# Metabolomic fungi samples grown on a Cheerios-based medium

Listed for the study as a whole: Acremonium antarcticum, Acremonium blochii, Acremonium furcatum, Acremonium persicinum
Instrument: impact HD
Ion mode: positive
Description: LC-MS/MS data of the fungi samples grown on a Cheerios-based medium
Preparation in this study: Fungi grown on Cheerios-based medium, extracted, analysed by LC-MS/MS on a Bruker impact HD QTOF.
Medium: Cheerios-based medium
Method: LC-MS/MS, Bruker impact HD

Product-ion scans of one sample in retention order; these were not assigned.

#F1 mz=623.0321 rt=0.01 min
s (>50%): [540.0061, 623.0323]
m (10-50%): [393.9706, 413.9780, 415.9728, 455.9870, 475.9924, 477.9902, 541.0090, 558.0165]
w (<10%): [289.9434, 291.9411, 331.9560, 351.9624, 457.9873]

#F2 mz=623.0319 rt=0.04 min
s (>50%): [540.0071, 623.0305]
m (10-50%): [393.9708, 413.9763, 415.9743, 455.9875, 475.9933, 477.9888, 541.0096, 558.0165]
w (<10%): [289.9439, 331.9533, 351.9582, 353.9570, 395.9680, 457.9821]

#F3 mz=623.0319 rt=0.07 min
s (>50%): [540.0059, 623.0319]
m (10-50%): [393.9716, 413.9760, 415.9715, 455.9894, 475.9949, 477.9893, 541.0125, 558.0161]
w (<10%): [289.9423, 290.9276, 331.9533, 351.9627, 457.9801, 478.9961, 559.0206]

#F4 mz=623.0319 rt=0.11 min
s (>50%): [540.0062, 623.0319]
m (10-50%): [331.9556, 393.9699, 413.9771, 415.9732, 455.9864, 475.9939, 477.9912, 558.0160]
w (<10%): [269.9346, 289.9458, 290.9249, 351.9619, 457.9811, 541.0045]

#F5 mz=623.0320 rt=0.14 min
s (>50%): [540.0057, 623.0327]
m (10-50%): [393.9705, 413.9749, 415.9717, 455.9890, 475.9933, 477.9912, 541.0092, 558.0187]
w (<10%): [289.9424, 331.9556, 351.9614, 353.9559, 457.9855]

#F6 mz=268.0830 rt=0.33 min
s (>50%): [136.0620]
m (10-50%): [124.0400]
w (<10%): [99.0454, 123.0806, 137.0640, 152.9635]

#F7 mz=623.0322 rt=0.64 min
s (>50%): [540.0060, 623.0324]
m (10-50%): [393.9712, 413.9781, 415.9739, 455.9868, 475.9933, 477.9890, 541.0081, 558.0186]
w (<10%): [269.9353, 287.9476, 331.9544, 351.9622, 373.9660, 457.9821, 559.0212]

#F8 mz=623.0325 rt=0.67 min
s (>50%): [540.0051, 623.0308]
m (10-50%): [331.9539, 393.9712, 413.9756, 455.9877, 475.9937, 477.9911, 541.0113, 558.0175]
w (<10%): [287.9484, 289.9421, 290.9260, 329.9578, 333.9481, 351.9568, 353.9576, 415.9710, 457.9823, 478.9882, 559.0188]

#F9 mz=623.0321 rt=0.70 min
s (>50%): [540.0057, 623.0317]
m (10-50%): [393.9694, 413.9749, 415.9735, 455.9877, 475.9945, 477.9888, 558.0172]
w (<10%): [289.9427, 331.9539, 351.9621, 373.9650, 457.9858, 541.0066, 559.0160]

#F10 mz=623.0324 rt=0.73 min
s (>50%): [540.0060, 623.0312]
m (10-50%): [393.9701, 413.9766, 415.9717, 455.9891, 475.9936, 477.9890, 558.0182]
w (<10%): [289.9441, 331.9522, 333.9469, 351.9591, 353.9537, 457.9849, 541.0101, 559.0223]

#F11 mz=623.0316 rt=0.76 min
s (>50%): [540.0066, 623.0312]
m (10-50%): [393.9702, 413.9769, 415.9702, 455.9843, 475.9930, 477.9891, 541.0075, 558.0145]
w (<10%): [287.9486, 289.9451, 291.9389, 331.9530, 351.9605, 353.9512, 395.9721, 457.9818]

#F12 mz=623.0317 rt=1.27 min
s (>50%): [540.0057, 623.0314]
m (10-50%): [331.9546, 393.9694, 413.9776, 455.9863, 475.9927, 477.9877, 541.0092, 558.0162]
w (<10%): [125.9902, 269.9370, 289.9415, 333.9479, 349.9654, 351.9598, 352.9477, 353.9592, 391.9738, 415.9742, 457.9822, 559.0175]

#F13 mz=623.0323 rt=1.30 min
s (>50%): [540.0052, 623.0311]
m (10-50%): [393.9703, 415.9722, 455.9865, 475.9930, 477.9899, 541.0096, 558.0152]
w (<10%): [289.9413, 329.9604, 331.9539, 351.9598, 353.9549, 413.9778, 457.9819, 478.9874]

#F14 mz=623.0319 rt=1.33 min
s (>50%): [540.0056, 623.0316]
m (10-50%): [393.9709, 413.9771, 455.9868, 475.9939, 477.9888, 541.0081, 558.0168]
w (<10%): [289.9418, 290.9229, 331.9541, 351.9615, 353.9558, 395.9698, 414.9606, 415.9733, 457.9809, 478.9860]

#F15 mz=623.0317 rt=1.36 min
s (>50%): [540.0056, 623.0320]
m (10-50%): [331.9541, 393.9703, 455.9872, 475.9928, 477.9886, 558.0179]
w (<10%): [269.9375, 291.9377, 329.9591, 351.9621, 413.9773, 415.9723, 457.9839, 478.9898, 541.0100, 559.0199]

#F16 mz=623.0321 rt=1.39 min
s (>50%): [540.0054, 623.0323]
m (10-50%): [393.9711, 413.9778, 415.9712, 455.9865, 475.9952, 477.9914, 541.0076, 558.0154]
w (<10%): [269.9352, 287.9474, 289.9424, 331.9522, 351.9597, 373.9647, 457.9812, 478.9869]

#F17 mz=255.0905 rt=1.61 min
s (>50%): [165.0661]
m (10-50%): [119.0728, 130.0650, 131.0730, 132.0576, 160.0637, 177.0674, 195.0770]
w (<10%): [123.0793, 148.0646, 166.0667, 179.1066]

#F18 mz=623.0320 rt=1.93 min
s (>50%): [540.0056, 623.0320]
m (10-50%): [393.9701, 415.9726, 455.9877, 475.9943, 477.9892, 541.0111, 558.0174]
w (<10%): [269.9391, 289.9413, 290.9280, 291.9372, 331.9535, 351.9593, 395.9661, 413.9765, 478.9809, 559.0162]

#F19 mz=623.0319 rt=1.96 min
s (>50%): [540.0072, 623.0328]
m (10-50%): [393.9706, 415.9731, 455.9863, 475.9930, 477.9876, 541.0100, 558.0153]
w (<10%): [125.9918, 289.9437, 290.9235, 331.9543, 351.9576, 353.9542, 413.9763, 457.9838, 478.9808]

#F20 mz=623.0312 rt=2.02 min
s (>50%): [540.0057, 623.0314]
m (10-50%): [393.9713, 455.9875, 475.9948, 477.9890, 558.0172]
w (<10%): [331.9540, 351.9573, 395.9668, 413.9756, 415.9735, 457.9861, 541.0105, 559.0190]

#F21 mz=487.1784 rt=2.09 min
s (>50%): [255.0841]
m (10-50%): [253.0680, 256.0879]

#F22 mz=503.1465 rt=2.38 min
s (>50%): [255.0846]
m (10-50%): [185.0128, 203.0235, 221.0344, 253.0692, 256.0866, 271.0548, 271.0771, 289.0586]
w (<10%): [141.0223, 167.0021, 169.0482, 218.9951, 229.0423, 247.0526, 257.0976, 269.1352, 272.0740, 273.0563]

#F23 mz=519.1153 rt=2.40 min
s (>50%): [200.9851, 218.9955, 285.0952]
m (10-50%): [216.9804, 217.9891, 237.0092, 239.1261, 245.0081, 253.0609, 255.0836, 257.1022, 271.0791, 286.0983]
w (<10%): [176.9840, 193.9893, 220.0075, 242.9955, 247.0268, 256.0882, 289.1387, 301.0760, 305.0304]

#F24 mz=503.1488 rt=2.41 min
s (>50%): [255.0839, 257.0987, 271.0778]
m (10-50%): [225.1090, 253.0692, 256.0865, 272.0829]
w (<10%): [153.0551, 169.0470, 185.0123, 185.0461, 189.0126, 221.0312, 253.1064, 254.0722, 258.1015, 267.1207, 269.1314, 273.0388, 275.0508, 285.0945, 301.0730]

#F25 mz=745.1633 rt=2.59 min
s (>50%): [198.9685, 216.9793, 285.0062, 303.0168]
m (10-50%): [217.9835, 242.9959, 258.9916, 262.0137, 286.0129, 304.0206, 343.0114, 429.0476, 515.0878]
w (<10%): [155.9875, 172.9897, 188.9833, 199.9741, 200.9822, 234.9898, 241.9880, 268.0029, 325.0007]

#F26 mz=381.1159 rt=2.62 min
s (>50%): [293.0644, 295.0799, 379.1014, 381.1158]
m (10-50%): [249.0743, 275.0519, 294.0662, 296.0804]
w (<10%): [247.0561, 277.0686, 291.0442]

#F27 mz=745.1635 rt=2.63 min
s (>50%): [198.9688, 216.9799, 285.0059, 303.0161]
m (10-50%): [199.9742, 217.9844, 241.9878, 242.9952, 258.9910, 262.0132, 286.0120, 304.0197, 324.9998, 343.0120, 429.0482, 515.0862]
w (<10%): [188.9843, 223.9767, 234.9896, 242.0230, 268.0034, 389.0540]

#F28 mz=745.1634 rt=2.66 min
s (>50%): [198.9688, 216.9797, 285.0067]
m (10-50%): [172.9894, 199.9733, 217.9841, 242.9938, 286.0119, 303.0167, 343.0142, 429.0470, 515.0847]
w (<10%): [176.9839, 214.9863, 240.9818, 241.9889, 258.9905, 262.0153, 304.0217, 325.0047, 344.0148, 379.0988]

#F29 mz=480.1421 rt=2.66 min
s (>50%): [268.0821, 336.1090]
m (10-50%): [124.0380, 248.0894, 253.0689, 269.0847, 335.1243, 337.1097, 354.1173]
w (<10%): [123.0571, 127.0393, 225.1097, 232.0596, 249.0968, 250.0709, 253.1047, 292.1186]

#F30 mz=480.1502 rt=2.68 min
s (>50%): [268.0819, 336.1082, 480.1503]
m (10-50%): [124.0395, 337.1136, 354.1190]
w (<10%): [69.0337, 99.0448, 213.0759, 232.0599, 250.0706, 253.0684, 267.0964, 269.0843, 292.1176, 335.1238]

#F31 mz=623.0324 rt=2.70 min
s (>50%): [540.0065, 623.0327]
m (10-50%): [379.1010, 393.9724, 413.9738, 455.9873, 475.9933, 477.9898, 541.0101, 558.0156]
w (<10%): [289.9432, 293.0632, 331.9520, 333.9481, 351.9592, 380.1044, 415.9718, 457.9832]

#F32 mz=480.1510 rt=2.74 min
s (>50%): [268.0823, 336.1086, 480.1501]
m (10-50%): [124.0394, 335.1231, 337.1119, 354.1202]
w (<10%): [69.0338, 123.0550, 127.0387, 213.0754, 232.0599, 250.0713, 267.0970, 269.0857, 281.1006, 292.1189, 338.1138, 355.1209]

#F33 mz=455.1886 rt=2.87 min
s (>50%): [239.0892]
m (10-50%): [156.9568, 174.9653, 225.1106, 237.0735, 239.1254, 240.0894, 241.1010, 253.0706, 267.1254, 285.0073, 307.0933, 308.1147, 314.1254, 325.1031, 452.1587]
w (<10%): [112.0497, 151.0459, 218.9914, 237.1112, 326.1183, 453.1602]

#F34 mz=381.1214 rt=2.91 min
s (>50%): [237.0733, 381.1176]
m (10-50%): [111.0443, 129.0547, 151.0491, 235.0575, 255.0842, 339.1074]
w (<10%): [85.0298, 123.0549, 130.0589, 131.0688, 169.0487, 171.0627, 197.0802, 236.0574, 238.0776]

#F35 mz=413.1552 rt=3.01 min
s (>50%): [151.0502]
m (10-50%): [123.0550, 169.0609]
w (<10%): [127.0394, 152.0525, 195.0662]

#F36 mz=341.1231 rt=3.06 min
s (>50%): [111.0440]
m (10-50%): [83.0491, 129.0547]
w (<10%): [93.0332, 112.0472, 127.0390, 197.0805]

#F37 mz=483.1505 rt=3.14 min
s (>50%): [209.0806, 237.0758]
m (10-50%): [111.0432, 123.0440, 151.0415, 153.0544, 163.0760, 165.0543, 167.0352, 191.0706, 193.0854, 207.0652, 208.0676, 219.0638, 235.0608, 253.0725, 255.0873]
w (<10%): [127.0471, 167.0696, 179.0699, 210.0845, 217.0500]

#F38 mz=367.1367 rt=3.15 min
s (>50%): [365.1207, 367.1372]
m (10-50%): [263.0884, 265.1047]
w (<10%): [83.0493, 111.0432, 113.0602, 127.0370, 131.0698, 151.0499, 159.0326, 191.0739, 200.9830, 221.0818, 237.0737, 237.1149, 239.0891, 255.0828, 257.1006, 266.1048, 347.0459, 365.1918]

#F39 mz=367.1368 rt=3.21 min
s (>50%): [367.1374]
m (10-50%): [221.0779]
w (<10%): [111.0442, 113.0587, 123.0817, 127.0359, 182.9950, 185.0270, 218.0821, 219.0172, 219.0557, 237.0614, 239.0897, 246.0708, 255.0845, 263.0874, 264.0867, 265.1057, 267.0804, 281.0361, 309.0282, 365.1227]

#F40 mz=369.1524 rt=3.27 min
s (>50%): [239.0894, 369.1529]
m (10-50%): [265.1048, 367.1371]
w (<10%): [151.0508, 153.0521, 240.0921, 307.1538]

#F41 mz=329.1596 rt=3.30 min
s (>50%): [95.0488, 113.0599]
m (10-50%): [71.0506, 111.0436, 225.1129]
w (<10%): [69.0336, 96.0547, 109.0646, 111.0790, 114.0628, 119.0865, 123.0804, 125.0632, 127.0371, 136.0752, 149.0619, 172.0994, 184.1335, 186.1105, 226.1155]

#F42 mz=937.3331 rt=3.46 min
s (>50%): [237.0761, 451.1609, 469.1709]
m (10-50%): [191.0705, 193.0863, 209.0813, 235.0603, 238.0795, 253.0715, 255.0863, 323.1132, 347.1134, 363.1076, 365.1243, 452.1635, 467.1558, 470.1761]
w (<10%): [111.0442, 197.0813, 341.1245, 423.1657, 468.1589]

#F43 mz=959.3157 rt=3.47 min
s (>50%): [491.1527]
m (10-50%): [489.1374, 490.1408, 492.1563]
w (<10%): [493.1591]

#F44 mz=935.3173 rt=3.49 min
s (>50%): [235.0606, 467.1559]
m (10-50%): [189.0548, 207.0655, 236.0640, 237.0754, 253.0714, 321.0975, 345.0975, 363.1085, 381.1187, 449.1451, 451.1600, 468.1592, 469.1687]
w (<10%): [111.0443, 191.0703, 197.0811, 254.0746, 364.1119, 365.1231, 450.1490]

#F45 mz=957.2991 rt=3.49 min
s (>50%): [489.1372]
m (10-50%): [490.1406, 491.1517]
w (<10%): [492.1551]

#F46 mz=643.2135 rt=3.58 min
s (>50%): [139.0501, 151.0493, 369.1301]
m (10-50%): [123.0479, 125.0598, 157.0608, 169.0603, 257.0811, 275.0927, 351.1199, 370.1325, 643.2140]
w (<10%): [111.0442, 113.0591, 140.0528, 152.0513, 195.0656, 225.0877, 229.0861, 258.0838, 381.1296, 413.1360]

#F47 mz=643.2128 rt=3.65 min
s (>50%): [139.0495, 151.0497, 275.0915, 369.1292]
m (10-50%): [152.0531, 157.0608, 169.0602, 193.0483, 195.0652, 276.0942, 315.0874, 370.1342, 381.1255, 413.1333, 643.2140]
w (<10%): [177.0550, 229.0885, 257.0798, 351.1178, 371.1258, 379.0992, 384.1683]

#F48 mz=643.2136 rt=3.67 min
s (>50%): [151.0501, 275.0921, 369.1299]
m (10-50%): [139.0502, 153.0547, 169.0609, 276.0950, 370.1341, 381.1294, 643.2141]
w (<10%): [123.0538, 152.0528, 157.0607, 195.0659, 229.0871, 257.0816, 351.1195, 413.1360]

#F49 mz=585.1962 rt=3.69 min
s (>50%): [325.1072]
m (10-50%): [111.0441, 127.0384, 188.0844, 195.0637, 205.0850, 219.0659, 235.0588, 326.1109, 327.1198, 343.1199, 371.1124]
w (<10%): [69.0351, 139.0384, 145.0466, 151.0482, 187.0750, 204.0774, 207.0645, 208.0625, 247.0598, 372.1154]

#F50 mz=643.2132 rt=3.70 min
s (>50%): [151.0501, 275.0919]
m (10-50%): [123.0513, 139.0501, 153.0550, 169.0607, 276.0953, 369.1297, 643.2138]
w (<10%): [152.0526, 157.0603, 195.0656, 229.0869, 257.0802, 351.1211, 370.1333, 381.1306, 411.1165, 641.1916]

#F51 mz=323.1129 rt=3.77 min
s (>50%): [271.0248]
m (10-50%): [127.0388, 243.0294, 272.0295]
w (<10%): [69.0339, 111.0444, 273.0281]

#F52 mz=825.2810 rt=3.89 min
s (>50%): [343.0811, 361.0927]
m (10-50%): [111.0439, 197.0803, 235.0607, 237.0777, 243.1015, 271.0970, 289.1065, 299.0929, 315.0860, 317.0993, 333.0979, 344.0851, 362.0948, 379.1045, 437.1795, 443.1335, 447.1273, 471.1297, 489.1366, 805.2563]

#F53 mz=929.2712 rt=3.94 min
s (>50%): [235.0605, 465.1392]
m (10-50%): [236.0638, 253.0712, 379.1035, 447.1296, 466.1442]
w (<10%): [189.0549, 207.0652, 217.0499, 321.0969, 361.0938, 419.1322, 451.1611]

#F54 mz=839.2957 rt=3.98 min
s (>50%): [343.0814, 435.1636, 437.1779]
m (10-50%): [69.0334, 111.0437, 195.0664, 197.0804, 235.0605, 271.0975, 297.0737, 315.0847, 325.0718, 333.1002, 344.0844, 357.0974, 361.0932, 375.1071, 377.0925, 393.1175, 423.2374, 436.1660, 471.1292]

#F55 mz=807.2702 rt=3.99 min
s (>50%): [111.0438, 243.1022, 271.0976, 289.1089, 299.0916, 315.0867, 547.1823]
m (10-50%): [189.0907, 197.0804, 317.1029, 343.0815, 357.1350, 361.0921, 443.1338, 461.1436, 471.1301, 489.1370, 529.1717, 575.1754, 593.1841, 703.2237, 807.2752]

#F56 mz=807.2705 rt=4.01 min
s (>50%): [111.0441, 271.0967, 289.1081, 315.0880, 343.0843, 361.0926, 485.0833, 593.1867]
m (10-50%): [197.0814, 235.0595, 243.1013, 299.0916, 317.1003, 333.0971, 427.1409, 443.1337, 461.1461, 471.1337, 489.1376, 529.1728, 547.1794, 575.1748]

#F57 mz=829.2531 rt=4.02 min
s (>50%): [829.2531]
m (10-50%): [485.0818]
w (<10%): [111.0416, 113.0595, 197.0790, 237.0737, 297.0785, 343.0901, 344.0845, 353.0799, 355.0746, 447.1147, 459.2224, 463.1943, 471.1325, 486.0826, 493.1152, 561.1429, 571.1769, 579.1552, 699.2203, 785.2642]

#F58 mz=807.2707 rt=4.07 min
s (>50%): [111.0436, 271.0967, 289.1072, 299.0926, 315.0858, 317.1035, 343.0830, 361.0941, 593.1867]
m (10-50%): [141.0540, 189.0911, 243.1014, 261.1128, 427.1367, 443.1345, 461.1439, 471.1267, 489.1396, 529.1703, 547.1815, 575.1771, 807.2707]

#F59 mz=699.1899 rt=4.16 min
s (>50%): [361.0901]
m (10-50%): [111.0430, 127.0392, 195.0655, 207.0664, 208.0627, 235.0604, 253.0701, 358.0825, 362.0942]
w (<10%): [196.0681, 197.0790, 209.0667, 236.0638, 237.0762, 345.0983, 363.1022, 393.1526, 422.1383, 652.2162]

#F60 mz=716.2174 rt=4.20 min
s (>50%): [235.0600, 716.2173]
m (10-50%): [111.0433, 123.0419, 127.0399, 137.0562, 139.0376, 193.0841, 195.0658, 197.0812, 207.0653, 213.0747, 223.0937, 295.1596, 339.1077, 363.1085, 379.1017, 460.1189, 504.1483, 505.1394, 507.1491, 672.1801]
